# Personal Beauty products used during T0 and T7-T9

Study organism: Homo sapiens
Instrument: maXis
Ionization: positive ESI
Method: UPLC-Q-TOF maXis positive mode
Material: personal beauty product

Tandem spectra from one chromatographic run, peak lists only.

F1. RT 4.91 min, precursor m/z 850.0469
807.998 100
850.053 50
808.993 47
340.926 33
228.909 32
293.224 31
558.793 28
655.998 28
846.566 28
133.085 27

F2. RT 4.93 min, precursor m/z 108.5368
87.004 100
95.007 86
96.007 85
99.009 79

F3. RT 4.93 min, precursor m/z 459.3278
255.157 100
341.130 18
422.240 16
142.101 14
423.192 14
123.119 13
277.115 13
256.149 13
239.028 12
279.147 12

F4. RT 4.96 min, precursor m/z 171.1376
171.140 100
152.084 38
149.091 28
135.081 25
164.980 25
117.943 24
131.009 22

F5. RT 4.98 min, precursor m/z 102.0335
79.017 100
88.024 96
97.028 80
100.030 50
79.001 37
99.967 16
88.071 10

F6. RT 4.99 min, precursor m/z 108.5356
96.008 100
98.954 73

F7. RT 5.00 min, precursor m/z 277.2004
171.138 100
157.084 98
172.138 27
158.089 15
115.025 10
90.974 10
205.115 10
167.024 9
245.097 9
210.067 9

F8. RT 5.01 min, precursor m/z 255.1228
117.091 100
121.026 35
200.072 33
123.117 32
224.152 31
235.028 30
236.011 30
157.074 29
180.072 27
95.092 27

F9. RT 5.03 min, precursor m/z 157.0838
157.084 100
102.093 75
129.093 73
141.054 58
140.111 46

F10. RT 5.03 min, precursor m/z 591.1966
307.094 100
308.101 24
527.230 12
489.131 9
295.219 7
387.228 7
189.993 7
323.049 7
377.090 6
528.089 6

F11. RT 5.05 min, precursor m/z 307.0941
307.092 100
161.061 27
189.100 25
285.118 18
169.086 18
279.144 17
273.165 16
290.128 16
223.123 15
281.354 14

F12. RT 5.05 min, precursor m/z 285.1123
135.045 100
99.114 15
137.099 15
172.137 15
285.112 15
224.152 14
273.194 14
201.106 14
189.092 14
266.166 12

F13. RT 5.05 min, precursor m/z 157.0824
157.083 100
97.015 35
101.950 27
133.976 25
113.120 24
90.985 14
84.038 8

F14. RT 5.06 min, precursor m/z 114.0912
114.092 100
82.533 18

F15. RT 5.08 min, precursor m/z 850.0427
807.989 100
850.042 33
234.961 27
569.264 26
337.952 25
396.936 25
322.213 25
763.118 22
267.991 22
229.165 21

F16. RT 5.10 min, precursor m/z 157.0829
157.084 100
145.038 40

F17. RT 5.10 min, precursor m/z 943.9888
943.982 100
774.113 34
239.111 31
244.040 31
685.388 29
522.039 27
454.912 25
379.085 25
792.160 25
388.137 24

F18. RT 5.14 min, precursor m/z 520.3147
520.321 100
227.161 22
414.292 14
178.106 11
320.186 11
314.149 11
386.475 10
331.077 9
407.044 9
437.973 9

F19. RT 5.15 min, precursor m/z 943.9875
227.162 100
301.123 51
482.270 51
431.056 50
768.951 49
243.118 46
649.933 45
861.415 44
593.019 38
672.708 38

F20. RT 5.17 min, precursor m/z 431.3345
227.162 100
228.166 33
224.190 12
196.916 12
229.168 11
227.066 10
233.164 9
223.884 9
227.987 9
372.238 9

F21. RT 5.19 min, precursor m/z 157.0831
157.084 100
141.049 35
139.115 31
154.872 4

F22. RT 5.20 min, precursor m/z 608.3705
608.370 100
472.147 85
254.149 80
275.031 74
295.202 65
297.125 65
301.089 65
416.119 63
480.290 63
605.424 63

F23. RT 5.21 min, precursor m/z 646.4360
171.138 100
646.438 99
629.416 31
172.139 22
312.685 22
296.960 22
542.240 20
460.044 20
348.964 20
444.060 19

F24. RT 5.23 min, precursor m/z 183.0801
183.080 100
105.034 44
131.000 13
141.958 8
106.036 8
97.967 8
140.076 8
149.081 7
159.964 6
81.031 5

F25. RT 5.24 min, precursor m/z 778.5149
171.138 100
761.483 50
133.083 32
778.516 32
132.927 31
315.073 31
285.074 29
287.183 29
342.032 29
738.520 29

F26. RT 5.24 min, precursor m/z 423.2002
171.140 100
423.196 75
189.166 69
173.150 66
382.165 49
101.057 48
177.110 46
383.771 46
384.180 44
310.997 44

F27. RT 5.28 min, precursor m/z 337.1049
337.104 100
293.010 37
317.180 33
137.131 32
192.026 31
227.162 30
255.106 29
279.137 28
236.160 27
275.084 26

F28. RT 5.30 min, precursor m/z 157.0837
157.085 100
83.086 23
104.918 16
131.975 13
97.099 11

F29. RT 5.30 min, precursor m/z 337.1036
337.102 100
141.077 51
261.137 40
334.195 38
297.111 37
313.195 35
319.293 35
289.140 33
278.935 32
227.159 30

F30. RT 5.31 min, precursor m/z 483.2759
297.118 100
261.135 77
243.139 73
279.107 65
299.114 60
317.127 59
444.260 55
341.021 54
287.088 52
447.298 49

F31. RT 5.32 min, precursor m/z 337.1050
337.102 100
261.143 57
184.946 46
123.097 43
169.093 42
297.142 41
224.155 39
297.115 38
319.109 35
317.198 34

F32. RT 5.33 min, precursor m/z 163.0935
140.073 100
149.084 99
140.033 86
131.003 73
104.126 71
160.076 68
149.009 65
98.975 45

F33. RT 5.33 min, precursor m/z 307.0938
249.145 100
261.137 77
307.098 48
205.109 44
179.070 39
93.071 36
205.183 32
284.970 32
107.073 31
249.115 31

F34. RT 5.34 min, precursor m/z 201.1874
136.945 100
162.034 99
175.997 91
103.074 84
89.057 83
145.988 81
185.114 81
108.049 79
100.971 73
124.036 70

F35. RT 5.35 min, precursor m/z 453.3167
227.161 100
249.144 58
250.148 16
224.184 15
228.165 13
410.086 9
373.086 8
297.118 8
411.968 8
144.852 8

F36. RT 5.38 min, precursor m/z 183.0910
105.034 100
96.025 92
172.087 92
180.066 82
169.082 81
156.950 75
153.123 66
140.073 65
152.111 65
95.053 64

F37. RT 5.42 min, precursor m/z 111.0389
88.021 100
107.022 99

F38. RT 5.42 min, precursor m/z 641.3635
437.194 100
168.115 11
279.144 10
551.658 10
489.267 9
437.280 9
243.152 8
507.189 8
375.864 8
377.117 8

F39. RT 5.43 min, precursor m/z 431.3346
227.161 100
228.169 24
119.085 17
329.671 15
135.086 14
412.202 14
253.205 14
297.241 13
107.970 13
230.938 13

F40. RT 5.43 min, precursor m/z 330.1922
179.070 100
149.059 68
228.158 47
175.132 44
105.034 41
291.121 35
313.160 35
274.971 32
312.228 29
117.092 28

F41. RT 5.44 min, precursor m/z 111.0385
99.013 100
96.010 77
91.031 72
87.002 69
100.036 68
88.024 65
103.021 64
97.031 62

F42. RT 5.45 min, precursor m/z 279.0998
279.097 100
200.034 39
257.009 39
115.042 36
235.150 36
233.067 32
248.163 32
219.056 29
237.069 27
221.182 25

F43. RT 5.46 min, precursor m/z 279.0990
279.099 100
117.070 21
111.120 20
80.946 17
212.071 15
261.136 15
194.993 15
180.969 14
277.118 13
207.115 12

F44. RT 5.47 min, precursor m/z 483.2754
227.157 100
261.136 80
279.101 77
253.145 69
133.087 64
276.216 63
185.158 57
270.216 52
349.287 52
141.167 51

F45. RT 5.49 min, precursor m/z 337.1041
337.101 100
205.102 54
281.104 49
209.111 48
261.133 47
319.091 46
335.125 46
316.175 45
335.217 45
151.098 41

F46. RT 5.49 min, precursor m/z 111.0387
99.010 100
88.021 74
87.006 72
98.089 47
100.066 21
80.901 8

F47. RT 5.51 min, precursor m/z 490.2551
227.163 100
286.085 38
228.163 25
226.779 19
227.198 17
223.863 17
225.147 15
261.143 15
287.089 15
286.994 14

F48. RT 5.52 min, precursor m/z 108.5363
98.511 100
97.511 44
87.002 37
105.016 25
99.001 23

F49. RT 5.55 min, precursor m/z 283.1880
283.188 100
135.047 30
267.149 11
154.934 11
175.069 11
186.129 10
169.197 10
157.082 10
237.920 10
80.949 10

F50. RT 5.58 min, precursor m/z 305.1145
305.117 100
292.683 32
199.171 25
263.161 25
107.073 25
143.087 23
113.061 23
175.068 20
229.080 19
279.147 18

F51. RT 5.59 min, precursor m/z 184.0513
122.012 100
131.015 95
132.019 58
173.049 58
152.025 58
182.048 57
159.970 54
134.011 49
128.960 47
143.027 47

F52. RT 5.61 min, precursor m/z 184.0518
131.018 100
105.032 72
182.051 34
161.038 34
157.142 32
113.008 32
122.036 31
156.135 31
111.114 29
140.101 28

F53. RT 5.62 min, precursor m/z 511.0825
511.084 100
105.034 35
319.025 32
301.014 25
433.037 21
285.046 19
229.088 17
105.051 15
314.990 13
509.087 13

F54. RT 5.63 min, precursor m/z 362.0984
229.086 100
303.053 53
321.065 36
151.040 24
285.042 19
230.087 14
256.002 12
274.013 12
304.056 11
105.031 10

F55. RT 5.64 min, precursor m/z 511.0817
511.080 100
319.024 28
301.016 27
105.034 26
229.084 16
320.030 12
434.038 12
283.003 11
289.002 9
433.038 9

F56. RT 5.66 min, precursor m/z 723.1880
303.054 100
285.042 73
513.120 60
321.064 51
304.054 44
504.113 35
251.069 31
267.032 31
495.116 31
496.107 29

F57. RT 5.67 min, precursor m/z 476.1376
229.087 100
303.054 47
321.062 38
251.067 28
230.089 27
285.043 18
361.134 15
267.031 14
112.154 12
363.109 12

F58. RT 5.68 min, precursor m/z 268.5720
229.087 100
227.161 50
257.061 39
230.084 38
256.012 37
266.070 34
137.133 33
250.183 32
151.039 31
228.080 28

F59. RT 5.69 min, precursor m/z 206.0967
206.095 100
93.052 32
203.055 23
75.044 20
150.954 19
104.047 19
146.058 17
164.914 17
194.048 17
155.026 17

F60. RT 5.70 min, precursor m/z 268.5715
229.089 100
230.093 74
109.070 43
177.136 40
105.034 38
257.062 38
155.036 37
209.117 37
266.072 32
137.022 30
